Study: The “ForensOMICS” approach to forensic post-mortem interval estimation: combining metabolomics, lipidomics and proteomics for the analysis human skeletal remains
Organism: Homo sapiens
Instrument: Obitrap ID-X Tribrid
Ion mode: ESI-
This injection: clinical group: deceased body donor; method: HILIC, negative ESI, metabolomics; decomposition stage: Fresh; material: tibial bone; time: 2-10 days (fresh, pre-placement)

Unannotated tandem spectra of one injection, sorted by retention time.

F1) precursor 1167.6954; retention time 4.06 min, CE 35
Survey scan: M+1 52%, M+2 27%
strong (>30%): 1167.697
medium (5-30%): 250.896 317.103 339.016 406.936 427.955 440.340 573.315 662.835 681.385

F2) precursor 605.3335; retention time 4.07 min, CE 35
strong (>30%): 100.933 115.920 158.974
medium (5-30%): 112.985 158.981 218.150 324.925 355.913 422.659 463.016

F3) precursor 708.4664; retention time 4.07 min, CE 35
strong (>30%): 135.844 178.091 406.139 408.963 428.023 451.042 531.455 641.407 649.859 655.938

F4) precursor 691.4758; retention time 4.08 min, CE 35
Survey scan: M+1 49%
strong (>30%): 627.517 645.528
medium (5-30%): 81.007 100.854 183.947 411.918 504.719 533.838 609.772

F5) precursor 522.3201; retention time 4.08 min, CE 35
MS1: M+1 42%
strong (>30%): 147.300 147.309 147.319 173.400 173.410
medium (5-30%): 131.303 142.812 147.291 147.328 147.337

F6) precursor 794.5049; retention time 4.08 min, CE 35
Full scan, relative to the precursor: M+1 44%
strong (>30%): 794.505
medium (5-30%): 125.897 177.229 191.210 267.888 404.252 418.087 592.563 648.201 660.495

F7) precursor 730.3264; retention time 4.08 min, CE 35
strong (>30%): 100.934 115.920 158.975 195.050 462.288 552.339 594.380 641.518 660.678 684.435

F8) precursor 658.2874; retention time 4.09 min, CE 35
strong (>30%): 480.295 612.391
medium (5-30%): 375.238 462.285
weak (<5%): 99.068 158.975 193.057 213.160 234.999 494.655

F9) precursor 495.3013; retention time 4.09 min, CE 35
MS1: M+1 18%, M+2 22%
strong (>30%): 83.107 100.019 142.177 217.078 310.222 459.324

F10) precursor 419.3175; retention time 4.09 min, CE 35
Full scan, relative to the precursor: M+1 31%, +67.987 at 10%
strong (>30%): 89.024 357.281
medium (5-30%): 66.990 148.899 198.868 233.044 278.239 282.804 307.701 375.274

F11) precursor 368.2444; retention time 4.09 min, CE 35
strong (>30%): 199.044 224.076 296.096 324.091
medium (5-30%): 69.093 130.912 175.117 181.034 248.799 297.289

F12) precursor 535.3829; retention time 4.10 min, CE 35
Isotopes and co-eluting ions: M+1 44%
strong (>30%): 89.024 115.920 151.918 154.121 158.974 165.107 263.046 273.279 489.357

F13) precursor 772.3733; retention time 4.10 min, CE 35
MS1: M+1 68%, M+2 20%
strong (>30%): 100.933 115.920 158.975 462.285 594.382 612.421 726.477
medium (5-30%): 260.989 302.772 400.813

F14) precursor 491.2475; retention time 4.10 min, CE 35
strong (>30%): 100.933 115.920 158.974
medium (5-30%): 123.112 143.921 268.274 331.265 445.352

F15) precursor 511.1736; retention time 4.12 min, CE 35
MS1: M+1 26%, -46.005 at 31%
strong (>30%): 102.956 333.072 465.168
medium (5-30%): 112.985 118.928 238.930 276.879 301.672 314.356 315.062

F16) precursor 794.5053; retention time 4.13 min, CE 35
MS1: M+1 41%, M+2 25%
strong (>30%): 794.506
medium (5-30%): 161.025 472.690 478.262 709.893

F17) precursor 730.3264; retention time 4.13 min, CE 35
strong (>30%): 100.934 115.921 158.975 462.287 552.339 594.387 635.933 684.437
medium (5-30%): 242.870 432.763

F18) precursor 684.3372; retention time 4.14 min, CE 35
strong (>30%): 89.016 91.010 112.985 313.124 506.320 638.417
medium (5-30%): 91.863 207.841

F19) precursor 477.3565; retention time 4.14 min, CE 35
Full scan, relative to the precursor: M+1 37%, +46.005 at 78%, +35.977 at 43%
strong (>30%): 147.895 179.070 204.227 224.076 361.373 471.679

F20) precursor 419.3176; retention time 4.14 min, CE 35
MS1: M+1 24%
strong (>30%): 89.024 357.281
medium (5-30%): 90.886 123.105 302.938 302.968

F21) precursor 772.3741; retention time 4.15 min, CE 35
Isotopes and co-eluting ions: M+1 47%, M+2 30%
strong (>30%): 100.933 115.920 140.890 158.974 200.184 368.187 462.285 471.160 594.379 726.477

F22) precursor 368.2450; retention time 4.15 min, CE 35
strong (>30%): 199.044 224.076 296.096 324.092
medium (5-30%): 80.887 120.132 156.998 181.034 183.049 268.066

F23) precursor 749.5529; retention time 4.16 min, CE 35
strong (>30%): 150.863 182.892 360.200 383.008 395.831 431.004 438.472 540.989 583.801 749.555

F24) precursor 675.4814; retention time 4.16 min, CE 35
strong (>30%): 144.176 162.102 220.104 446.452

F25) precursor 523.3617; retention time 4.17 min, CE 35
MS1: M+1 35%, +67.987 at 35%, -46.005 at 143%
strong (>30%): 112.985 137.060 179.070
medium (5-30%): 208.928 378.198 398.844 407.170 479.269

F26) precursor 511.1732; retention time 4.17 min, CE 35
strong (>30%): 102.956 315.061 333.071 465.168
medium (5-30%): 112.985 135.105 238.931 379.705 394.773 462.726

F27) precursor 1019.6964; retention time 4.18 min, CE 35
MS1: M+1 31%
strong (>30%): 165.127 173.807 231.998 246.286 289.109

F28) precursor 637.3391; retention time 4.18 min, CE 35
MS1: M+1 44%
strong (>30%): 100.933 112.985 115.920 123.070 158.975 212.954 226.280 262.805 529.370 545.287

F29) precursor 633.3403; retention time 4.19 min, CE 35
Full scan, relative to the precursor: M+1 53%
strong (>30%): 99.124 189.011 217.172 227.275

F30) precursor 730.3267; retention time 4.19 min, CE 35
strong (>30%): 100.933 115.921 158.976 462.288 552.338 594.384 684.435
medium (5-30%): 125.047 611.615 651.987

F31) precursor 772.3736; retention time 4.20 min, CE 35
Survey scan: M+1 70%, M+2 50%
strong (>30%): 100.933 115.920 158.975 266.335 371.856 462.284 594.381 726.478
medium (5-30%): 123.143 201.794

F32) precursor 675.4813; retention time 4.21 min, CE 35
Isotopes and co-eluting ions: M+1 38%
strong (>30%): 116.131 176.980 251.183 268.201 304.841 449.506

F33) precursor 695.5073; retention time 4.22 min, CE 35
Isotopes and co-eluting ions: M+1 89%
strong (>30%): 99.880 169.034 203.151 312.183 317.146 411.861 519.460 543.034 549.768 689.533

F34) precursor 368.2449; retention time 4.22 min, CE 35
strong (>30%): 199.044 224.076 296.096 324.092
medium (5-30%): 128.042 156.998 183.050 252.107 268.066 333.890

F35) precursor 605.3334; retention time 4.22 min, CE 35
strong (>30%): 100.933 112.985 115.920 158.975
medium (5-30%): 82.938 94.925 106.032 117.929 384.875 534.204

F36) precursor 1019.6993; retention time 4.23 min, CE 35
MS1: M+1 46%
strong (>30%): 258.845 293.212 307.031 331.238 351.113 418.806 619.103 664.794 718.288 743.237

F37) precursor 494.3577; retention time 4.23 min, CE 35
strong (>30%): 70.061 104.895 180.078 260.891 279.083 449.145
medium (5-30%): 134.011 149.154 317.050 333.727

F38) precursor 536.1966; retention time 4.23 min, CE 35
strong (>30%): 124.020 225.998 339.325 358.095 422.971 490.192

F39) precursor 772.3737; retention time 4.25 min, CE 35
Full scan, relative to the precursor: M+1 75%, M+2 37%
strong (>30%): 100.933 115.920 158.975 354.237 462.284 594.381 682.237 726.477
medium (5-30%): 259.866 696.806

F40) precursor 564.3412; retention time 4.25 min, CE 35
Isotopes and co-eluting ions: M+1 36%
strong (>30%): 564.342
medium (5-30%): 158.974
weak (<5%): 75.087 115.920 243.731 327.058

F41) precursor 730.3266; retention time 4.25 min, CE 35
strong (>30%): 100.934 158.976 462.288 552.338 594.385 684.435
medium (5-30%): 85.090 247.133 261.047 712.848

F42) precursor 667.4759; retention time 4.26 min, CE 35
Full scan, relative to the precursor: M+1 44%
strong (>30%): 123.113 141.149 248.962 357.244 468.441 557.462 576.246 576.711 596.857 654.818

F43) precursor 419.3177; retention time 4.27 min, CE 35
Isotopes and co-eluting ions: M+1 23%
strong (>30%): 89.024 148.956 357.281
medium (5-30%): 89.896 135.141 326.273 327.008

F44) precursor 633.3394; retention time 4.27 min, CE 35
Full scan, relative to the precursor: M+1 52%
strong (>30%): 84.888 92.981 104.931 250.161 406.739 440.122 444.469 485.101 614.925

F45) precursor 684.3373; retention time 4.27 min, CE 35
strong (>30%): 100.932 112.985 207.066 226.794 232.063 343.883 456.186 506.320 638.417 672.749

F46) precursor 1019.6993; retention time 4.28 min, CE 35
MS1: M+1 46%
strong (>30%): 180.859 215.121 216.248 293.211 318.229 482.802 580.364 583.701 724.027

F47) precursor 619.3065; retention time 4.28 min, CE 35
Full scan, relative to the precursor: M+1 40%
strong (>30%): 100.933 115.920 158.975 431.842 599.947 613.157
medium (5-30%): 118.984 250.767 287.119

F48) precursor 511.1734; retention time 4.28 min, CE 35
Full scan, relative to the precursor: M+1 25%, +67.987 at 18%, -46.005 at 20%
strong (>30%): 102.956 315.062 333.072 465.168
medium (5-30%): 160.826 181.020 252.847 277.946 306.916 344.837

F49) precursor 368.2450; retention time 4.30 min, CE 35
strong (>30%): 224.076 296.096 324.091
medium (5-30%): 121.998 183.050 199.044

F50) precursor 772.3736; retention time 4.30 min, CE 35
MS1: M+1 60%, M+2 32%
strong (>30%): 100.933 115.920 158.975 159.974 217.938 232.155 324.690 462.286 463.286 727.481

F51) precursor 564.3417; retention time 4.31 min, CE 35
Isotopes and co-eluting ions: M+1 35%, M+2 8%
strong (>30%): 564.342
weak (<5%): 89.054 195.903 335.163 380.214

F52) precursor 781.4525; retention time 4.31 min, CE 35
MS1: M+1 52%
strong (>30%): 100.933 115.920 158.975 215.195 223.038 317.182 343.203 354.022 359.062 456.011

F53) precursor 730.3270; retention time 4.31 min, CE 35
strong (>30%): 100.934 115.921 158.975 462.288 552.337 594.387 684.434
medium (5-30%): 230.876 481.135 698.584

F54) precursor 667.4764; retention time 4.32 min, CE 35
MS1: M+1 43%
strong (>30%): 94.072 141.031 227.122 261.202 288.971 349.213 664.246

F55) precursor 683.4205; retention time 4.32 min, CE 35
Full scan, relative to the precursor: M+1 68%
strong (>30%): 112.985 373.870 447.308 447.342 479.224 483.260 505.321 506.320 531.128 638.414

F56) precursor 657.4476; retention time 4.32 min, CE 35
strong (>30%): 97.855 100.923 112.985 121.989 157.052 316.887 543.731

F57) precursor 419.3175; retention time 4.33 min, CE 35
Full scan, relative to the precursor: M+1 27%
strong (>30%): 89.024 148.956 357.281
medium (5-30%): 75.005 133.024 228.895 357.436

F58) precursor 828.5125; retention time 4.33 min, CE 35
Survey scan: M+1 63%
strong (>30%): 564.342
medium (5-30%): 190.231 225.205 317.223 327.122 355.717 371.743 440.410 572.745 634.147

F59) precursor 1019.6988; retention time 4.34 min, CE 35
strong (>30%): 135.107 136.819 143.896 243.810 251.201 293.211 400.832 404.313 706.506 807.222

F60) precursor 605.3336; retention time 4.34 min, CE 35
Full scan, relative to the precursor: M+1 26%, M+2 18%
strong (>30%): 100.933 115.920 158.975
medium (5-30%): 112.985 143.117 194.057 259.786 311.817 311.844 361.180

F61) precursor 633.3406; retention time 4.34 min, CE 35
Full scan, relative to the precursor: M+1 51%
strong (>30%): 193.803 208.120 260.743 372.040 446.711 477.286 544.764

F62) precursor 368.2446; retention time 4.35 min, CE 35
strong (>30%): 224.076 296.097 324.092
medium (5-30%): 199.045 226.020 239.022 239.212 264.034 268.065 354.093

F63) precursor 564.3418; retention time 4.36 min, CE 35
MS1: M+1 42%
strong (>30%): 564.342
medium (5-30%): 80.970 110.137 132.877 145.012

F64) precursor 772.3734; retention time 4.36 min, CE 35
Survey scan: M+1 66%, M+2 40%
strong (>30%): 115.920 158.974 171.214 172.859 257.123 265.235 472.038 557.356 595.382 756.733

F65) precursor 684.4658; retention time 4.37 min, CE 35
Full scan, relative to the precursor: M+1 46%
strong (>30%): 112.985 176.191 244.935 360.955 484.883 496.457 506.320 546.086 638.414 661.907

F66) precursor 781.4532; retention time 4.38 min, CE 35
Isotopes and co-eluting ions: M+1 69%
strong (>30%): 100.933 115.920 136.859 158.974 274.941 284.009 487.404 604.112 673.445

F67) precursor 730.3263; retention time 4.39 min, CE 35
strong (>30%): 100.934 158.975 462.288 552.339 594.384 684.435
medium (5-30%): 115.920 176.135 303.239 359.239

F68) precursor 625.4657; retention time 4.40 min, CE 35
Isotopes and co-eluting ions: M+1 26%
strong (>30%): 152.911 158.975 239.103 279.279 315.060 354.249 357.141 418.744 478.898 579.249

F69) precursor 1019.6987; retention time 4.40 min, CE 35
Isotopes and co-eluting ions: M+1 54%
strong (>30%): 246.933 285.220 290.952 377.100 590.813 640.335

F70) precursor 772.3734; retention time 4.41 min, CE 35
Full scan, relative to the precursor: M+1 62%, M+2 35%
strong (>30%): 100.933 158.974 242.733 247.304 248.862 353.321 425.193 474.426 595.384 727.486

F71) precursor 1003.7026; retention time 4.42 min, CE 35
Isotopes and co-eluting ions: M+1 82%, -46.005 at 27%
strong (>30%): 116.062 165.811 237.224 254.213 295.227 327.940 346.220 690.499 702.688 716.921

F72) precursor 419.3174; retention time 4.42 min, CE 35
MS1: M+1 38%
strong (>30%): 89.024 357.282
medium (5-30%): 96.117 124.092 178.178 222.893

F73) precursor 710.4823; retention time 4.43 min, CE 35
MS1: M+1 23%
strong (>30%): 139.847 164.002 223.863 361.948 391.173 460.474 465.243 612.537

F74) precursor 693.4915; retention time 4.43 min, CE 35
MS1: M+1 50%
strong (>30%): 81.022 94.880 112.985 123.160 127.879 332.954 425.862 635.750 647.530

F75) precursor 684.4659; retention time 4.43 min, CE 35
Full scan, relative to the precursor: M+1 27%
strong (>30%): 112.985 425.452 506.319
medium (5-30%): 104.938 109.880 122.893 141.060 239.096 312.819 378.188

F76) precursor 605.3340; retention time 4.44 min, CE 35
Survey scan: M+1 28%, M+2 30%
strong (>30%): 100.933 115.920 158.975
medium (5-30%): 112.985 116.120 234.813 251.233 400.910 404.727 478.357

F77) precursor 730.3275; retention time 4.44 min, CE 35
strong (>30%): 100.934 158.975 462.287 552.339 594.384 684.436
medium (5-30%): 115.920 412.992 437.943 527.917

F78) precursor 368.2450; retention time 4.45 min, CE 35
strong (>30%): 224.076 296.097 324.092
medium (5-30%): 142.814 156.998 183.050 199.044 251.997 266.014 268.065

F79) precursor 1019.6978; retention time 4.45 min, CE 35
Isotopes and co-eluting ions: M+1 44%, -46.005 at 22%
strong (>30%): 154.917 170.056 304.983 319.755 328.190 357.153 364.835 393.109 475.652 577.431

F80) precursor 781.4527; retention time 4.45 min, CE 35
strong (>30%): 100.933 107.907 158.974 166.872 188.147 234.757 306.965 581.518 717.111

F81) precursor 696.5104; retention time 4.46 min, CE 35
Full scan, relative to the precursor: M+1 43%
strong (>30%): 148.152 294.260 558.980 662.274 677.245

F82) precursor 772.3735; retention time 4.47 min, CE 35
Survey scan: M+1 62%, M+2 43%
strong (>30%): 100.933 115.920 158.974 462.283 594.380
medium (5-30%): 329.876 531.844 615.030 726.479 741.601

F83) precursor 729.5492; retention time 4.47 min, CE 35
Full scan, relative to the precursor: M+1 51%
strong (>30%): 96.063 259.021 265.988 333.191 472.200 594.697 672.804 687.142 706.597

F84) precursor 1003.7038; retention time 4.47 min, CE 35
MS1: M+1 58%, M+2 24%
strong (>30%): 139.018 142.988 210.788 400.900 499.563 533.727 539.866 884.033

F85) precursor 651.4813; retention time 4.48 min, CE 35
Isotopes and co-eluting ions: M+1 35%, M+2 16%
strong (>30%): 79.077 205.191 229.111 257.094 263.925 265.074 266.140 305.136 552.450 598.075

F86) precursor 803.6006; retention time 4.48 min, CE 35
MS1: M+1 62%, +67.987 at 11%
strong (>30%): 125.096 281.247 803.600
medium (5-30%): 187.097 261.133 295.225 509.157 525.378 539.354 774.261

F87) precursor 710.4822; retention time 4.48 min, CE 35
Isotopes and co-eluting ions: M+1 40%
strong (>30%): 82.937 339.227 422.658 433.669 448.458 464.489

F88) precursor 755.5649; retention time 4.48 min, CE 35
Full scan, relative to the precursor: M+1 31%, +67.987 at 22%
strong (>30%): 154.148 205.918 232.901 236.838 342.186 449.734 460.849 546.037 725.860

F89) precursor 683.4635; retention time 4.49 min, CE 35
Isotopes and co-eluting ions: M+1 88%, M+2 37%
strong (>30%): 112.985 505.317 506.320 638.416
medium (5-30%): 121.960 294.188 299.269 334.329 360.316 398.222

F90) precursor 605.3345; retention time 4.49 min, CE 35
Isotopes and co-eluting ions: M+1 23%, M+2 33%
strong (>30%): 100.933 115.920 158.975
medium (5-30%): 112.985 175.796 179.200 217.168 283.979 482.553 559.540

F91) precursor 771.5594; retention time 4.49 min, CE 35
strong (>30%): 188.966 225.980 281.247 322.246 355.679 405.406 406.951 485.792 618.878 697.446

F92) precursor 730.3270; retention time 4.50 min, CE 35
strong (>30%): 100.934 158.975 462.288 552.338 594.384 684.435
medium (5-30%): 115.921 470.048 569.061 644.418

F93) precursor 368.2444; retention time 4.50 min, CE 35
strong (>30%): 224.076 296.097 324.092
medium (5-30%): 96.122 156.997 177.129 183.050 199.044 268.065 330.908

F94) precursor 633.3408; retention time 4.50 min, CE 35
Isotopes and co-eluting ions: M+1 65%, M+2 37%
strong (>30%): 110.127 175.793 189.874 199.762 246.995 278.145 470.743 538.129

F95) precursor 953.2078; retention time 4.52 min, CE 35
strong (>30%): 125.876 135.161 173.999 328.392 381.904

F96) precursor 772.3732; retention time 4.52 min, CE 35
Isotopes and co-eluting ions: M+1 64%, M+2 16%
strong (>30%): 100.933 115.920 158.974 235.292 455.243 459.271 462.285 554.739 594.380 726.479

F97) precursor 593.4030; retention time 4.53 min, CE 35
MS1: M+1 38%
strong (>30%): 299.155 379.819 490.218 498.897 557.610 584.177

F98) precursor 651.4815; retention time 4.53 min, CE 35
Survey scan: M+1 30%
strong (>30%): 173.407
medium (5-30%): 88.350 90.784 117.574 124.809 144.413 151.939 163.299 221.455 622.544

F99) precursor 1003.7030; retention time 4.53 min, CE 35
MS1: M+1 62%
strong (>30%): 115.987 129.017 136.968 152.976 241.224 267.749 334.250 342.137 731.781 867.858

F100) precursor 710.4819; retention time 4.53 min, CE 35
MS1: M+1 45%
strong (>30%): 340.737 406.044 408.910 427.674

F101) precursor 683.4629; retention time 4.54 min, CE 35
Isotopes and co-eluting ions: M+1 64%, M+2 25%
strong (>30%): 505.318 637.416
medium (5-30%): 102.091 145.192

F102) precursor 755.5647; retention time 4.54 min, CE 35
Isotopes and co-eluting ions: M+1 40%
strong (>30%): 144.912 158.974 240.130 258.041 269.326 288.307 304.358 427.438

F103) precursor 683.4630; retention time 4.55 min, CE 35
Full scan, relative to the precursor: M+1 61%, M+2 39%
strong (>30%): 112.985 155.154 180.798 214.058 219.881 352.926 474.474 507.317 600.128 613.027

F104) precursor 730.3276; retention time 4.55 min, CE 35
strong (>30%): 100.934 158.975 462.288 552.338 594.385 684.435
medium (5-30%): 115.921 530.919 613.122 696.257

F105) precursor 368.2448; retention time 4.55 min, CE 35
strong (>30%): 224.076 296.097 324.091
medium (5-30%): 116.089 156.997 183.050 251.998 268.066 284.212 356.433

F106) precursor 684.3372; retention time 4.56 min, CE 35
strong (>30%): 112.985 155.978 157.068 250.878 378.915 393.344 505.317 506.319 638.355 638.415

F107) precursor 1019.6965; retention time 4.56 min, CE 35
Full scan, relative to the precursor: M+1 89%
strong (>30%): 121.948 147.927 164.102 261.202 266.268 267.053 459.651 626.747 873.592 1006.152

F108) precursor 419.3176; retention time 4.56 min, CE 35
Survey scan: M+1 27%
strong (>30%): 89.024 125.005 148.956 285.737 357.281 375.273
medium (5-30%): 131.965 326.227 326.991 378.201

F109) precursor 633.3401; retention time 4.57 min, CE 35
strong (>30%): 77.955 204.917 450.048 588.776

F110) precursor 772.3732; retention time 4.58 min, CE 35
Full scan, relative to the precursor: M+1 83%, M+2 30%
strong (>30%): 100.933 115.920 158.975 405.956 407.055 411.081 463.288 471.243 589.582 595.381

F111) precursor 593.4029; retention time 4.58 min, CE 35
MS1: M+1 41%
strong (>30%): 92.057 115.088 186.999 222.131 291.926 415.902 451.175

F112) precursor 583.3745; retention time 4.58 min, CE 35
strong (>30%): 174.955 242.942
medium (5-30%): 96.130 100.933 255.857 315.061 405.112 447.157 560.849 576.063

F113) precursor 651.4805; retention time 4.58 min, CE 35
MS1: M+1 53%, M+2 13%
strong (>30%): 104.080 142.840 154.202 174.955 256.067 260.869 298.941 321.878 333.998 393.438

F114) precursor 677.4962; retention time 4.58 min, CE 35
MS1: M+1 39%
strong (>30%): 87.068 99.079 140.842 200.258 235.079 340.935 408.240

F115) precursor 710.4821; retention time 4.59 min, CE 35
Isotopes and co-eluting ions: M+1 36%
strong (>30%): 129.173 130.008 144.891 172.833 663.623

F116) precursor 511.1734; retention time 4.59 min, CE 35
strong (>30%): 102.956 333.072 465.168
medium (5-30%): 96.084 238.930 260.881 306.917 315.061 372.210

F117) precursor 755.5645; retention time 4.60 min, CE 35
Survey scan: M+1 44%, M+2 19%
strong (>30%): 158.974 190.796 200.813 210.114 337.250 368.927 417.276 472.397 501.317 747.737

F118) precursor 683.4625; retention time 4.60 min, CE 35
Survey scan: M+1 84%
strong (>30%): 505.318 637.415
medium (5-30%): 100.933 128.979 296.916 315.353
